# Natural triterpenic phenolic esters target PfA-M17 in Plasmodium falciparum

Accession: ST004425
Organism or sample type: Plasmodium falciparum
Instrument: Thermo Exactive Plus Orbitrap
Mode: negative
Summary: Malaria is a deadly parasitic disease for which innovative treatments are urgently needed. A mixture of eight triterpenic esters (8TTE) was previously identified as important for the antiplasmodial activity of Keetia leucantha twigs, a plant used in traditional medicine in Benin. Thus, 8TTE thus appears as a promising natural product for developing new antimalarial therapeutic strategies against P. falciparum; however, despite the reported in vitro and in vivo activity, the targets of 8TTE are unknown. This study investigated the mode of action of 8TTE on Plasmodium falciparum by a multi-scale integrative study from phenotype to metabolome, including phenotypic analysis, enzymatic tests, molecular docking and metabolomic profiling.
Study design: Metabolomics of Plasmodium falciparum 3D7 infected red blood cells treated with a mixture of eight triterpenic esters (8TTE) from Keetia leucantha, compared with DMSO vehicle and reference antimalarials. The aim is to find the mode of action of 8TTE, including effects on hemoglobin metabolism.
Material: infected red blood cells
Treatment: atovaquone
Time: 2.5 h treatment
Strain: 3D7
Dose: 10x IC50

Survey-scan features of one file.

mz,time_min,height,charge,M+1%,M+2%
258.170,15.50,7.8e5,1,15,-
302.196,15.50,6.6e5,-,-,-
329.243,15.50,5.0e5,-,-,-
300.180,15.51,1.1e6,1,13,-
318.191,15.51,5.5e5,-,-,-
300.253,15.55,1.3e6,1,20,7
681.949,15.57,2.8e6,1,14,6
426.020,15.58,1.4e6,1,12,-
288.144,15.58,5.7e5,1,14,-
703.931,15.59,4.1e5,1,15,-
480.980,15.60,1.3e6,1,11,-
301.248,15.60,5.9e5,-,-,-
527.968,15.61,1.5e6,1,10,-
337.285,15.62,4.5e5,1,24,-
341.316,15.62,3.7e5,1,21,-
391.308,15.63,3.6e6,1,22,31
357.274,15.63,9.8e5,1,20,-
383.290,15.63,6.3e5,1,24,-
343.259,15.63,4.6e5,1,21,-
371.290,15.63,3.8e5,1,28,-
413.300,15.63,6.6e5,1,25,-
397.305,15.63,6.4e5,1,25,-
314.196,15.64,4.5e5,1,16,-
355.259,15.65,3.0e6,1,22,2
401.337,15.65,1.2e6,-,-,-
331.259,15.65,6.1e5,1,19,-
355.295,15.65,6.0e5,1,24,-
297.253,15.65,4.9e5,-,-,-
533.415,15.65,4.4e5,1,30,-
295.237,15.65,3.9e5,1,17,-
285.253,15.66,8.3e5,1,18,-
443.383,15.66,5.4e5,1,30,-
547.731,15.66,4.8e5,2,52,-
392.264,15.66,4.5e5,1,33,-
513.425,15.67,1.2e6,1,33,5
415.316,15.67,7.8e5,1,22,-
404.263,15.68,3.5e6,1,21,2
489.991,15.68,1.0e6,1,11,-
386.253,15.68,4.0e5,1,22,-
411.394,15.69,7.8e5,1,27,-
